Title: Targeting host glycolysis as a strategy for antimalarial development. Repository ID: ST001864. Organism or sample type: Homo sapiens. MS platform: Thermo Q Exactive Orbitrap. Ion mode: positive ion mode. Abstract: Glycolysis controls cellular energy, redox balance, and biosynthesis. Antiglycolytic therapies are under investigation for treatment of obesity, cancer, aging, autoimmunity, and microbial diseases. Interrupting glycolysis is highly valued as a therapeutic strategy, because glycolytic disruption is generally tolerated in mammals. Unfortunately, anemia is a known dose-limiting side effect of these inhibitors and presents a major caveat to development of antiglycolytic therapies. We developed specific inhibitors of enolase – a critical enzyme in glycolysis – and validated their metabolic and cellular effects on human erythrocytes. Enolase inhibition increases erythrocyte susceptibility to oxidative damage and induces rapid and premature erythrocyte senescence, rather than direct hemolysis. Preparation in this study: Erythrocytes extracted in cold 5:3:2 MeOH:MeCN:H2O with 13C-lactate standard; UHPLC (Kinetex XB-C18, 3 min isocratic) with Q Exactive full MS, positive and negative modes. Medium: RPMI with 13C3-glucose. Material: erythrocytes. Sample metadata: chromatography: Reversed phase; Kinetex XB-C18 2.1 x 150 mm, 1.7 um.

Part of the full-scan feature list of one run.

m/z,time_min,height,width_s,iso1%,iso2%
714.557,1.22,1.8e6,2,100,-
857.570,1.22,1.8e6,3,-,-
465.936,1.22,1.6e6,2,85,-
794.260,1.22,1.6e6,2,-,-
714.476,1.22,1.6e6,3,138,-
119.050,1.22,1.6e6,2,-,-
134.027,1.22,1.5e6,2,-,-
399.804,1.22,1.4e6,2,-,-
366.680,1.22,1.3e6,3,-,-
172.133,1.22,1.2e6,3,-,-
756.110,1.22,1.1e6,2,-,-
468.195,1.22,1.1e6,2,-,-
174.149,1.22,1.0e6,3,-,-
314.012,1.22,1.0e6,2,-,-
194.118,1.22,8.9e5,2,-,-
659.902,1.22,8.5e5,3,-,-
205.119,1.22,7.9e5,3,-,-
332.817,1.22,7.6e5,2,-,-
276.101,1.22,6.4e5,2,-,-
130.159,1.22,6.4e5,7,-,-
617.872,1.22,5.3e5,2,-,-
379.181,1.22,5.1e5,2,-,-
247.129,1.22,4.7e5,2,-,-
121.065,1.22,4.3e5,2,-,-
224.128,1.22,3.6e5,3,-,-
132.102,1.23,2.3e8,3,7,-
86.097,1.23,7.0e7,4,5,-
166.086,1.23,1.4e7,4,10,-
120.081,1.23,1.3e7,4,9,-
507.354,1.23,6.9e6,3,32,-
210.116,1.23,4.4e6,3,-,-
779.701,1.23,2.9e6,2,-,-
779.519,1.23,2.5e6,4,-,-
857.469,1.23,2.4e6,3,-,-
779.336,1.23,2.3e6,2,-,-
779.427,1.23,2.3e6,2,-,-
779.792,1.23,2.2e6,3,-,-
466.103,1.23,1.8e6,4,-,-
779.883,1.23,1.8e6,2,-,-
153.139,1.23,1.6e6,3,-,-
300.278,1.23,1.6e6,4,-,-
794.117,1.23,1.4e6,4,-,-
614.358,1.23,1.4e6,2,-,-
493.338,1.23,1.3e6,3,-,-
319.505,1.23,1.1e6,3,-,-
399.517,1.23,1.1e6,3,-,-
133.099,1.23,8.1e5,3,-,-
399.375,1.23,8.1e5,3,-,-
687.851,1.23,7.3e5,4,-,-
617.760,1.23,7.1e5,3,-,-
693.355,1.23,6.6e5,3,-,-
370.201,1.23,6.2e5,2,-,-
69.071,1.23,6.2e5,4,-,-
188.071,1.24,8.8e6,6,12,-
205.097,1.24,4.4e6,6,13,-
120.048,1.24,2.5e6,13,-,-
522.328,1.24,1.1e6,2,-,-
319.304,1.24,1.0e6,4,-,-
370.031,1.24,6.0e5,3,-,-
213.142,1.24,5.8e5,3,-,-
101.004,1.25,4.4e7,11,2,5
376.259,1.25,2.3e7,6,22,3
414.215,1.25,1.3e7,6,23,6
247.144,1.25,4.8e6,7,19,-
398.241,1.25,3.6e6,6,25,-
179.017,1.25,3.1e6,11,-,-
246.614,1.25,8.7e5,6,-,-
454.273,1.25,7.6e5,5,-,-
498.307,1.25,6.9e5,3,-,-
186.944,1.25,6.0e5,4,-,-
225.010,1.25,5.8e5,4,-,-
161.027,1.25,5.5e5,3,-,-
79.022,1.26,4.1e9,3,-,-
157.035,1.26,2.2e8,19,5,9
81.018,1.26,2.1e8,8,-,-
393.286,1.26,1.2e7,7,23,-
393.020,1.26,4.0e6,6,-,-
789.467,1.26,3.9e6,5,47,-
144.489,1.26,1.9e6,11,-,-
773.493,1.26,1.8e6,6,64,-
523.313,1.26,1.3e6,6,18,-
768.537,1.26,1.0e6,4,46,-
154.993,1.26,9.7e5,4,-,-
138.018,1.26,9.4e5,12,-,-
189.531,1.26,9.2e5,7,-,-
422.128,1.26,8.4e5,5,50,-
146.060,1.26,7.7e5,4,-,-
509.297,1.26,5.8e5,4,-,-
261.110,1.26,5.8e5,4,-,-
102.003,1.26,4.5e5,4,-,-
134.045,1.27,7.9e6,6,-,-
271.974,1.27,1.7e6,7,-,-
137.503,1.27,8.5e5,5,-,-
240.556,1.27,6.2e5,2,-,-
315.006,1.27,5.9e5,7,-,-
269.968,1.28,1.9e6,7,-,-
65.994,1.28,1.4e6,23,-,-
193.961,1.28,1.2e6,6,-,-
191.954,1.28,1.2e6,6,-,-
147.005,1.28,7.5e5,9,-,-
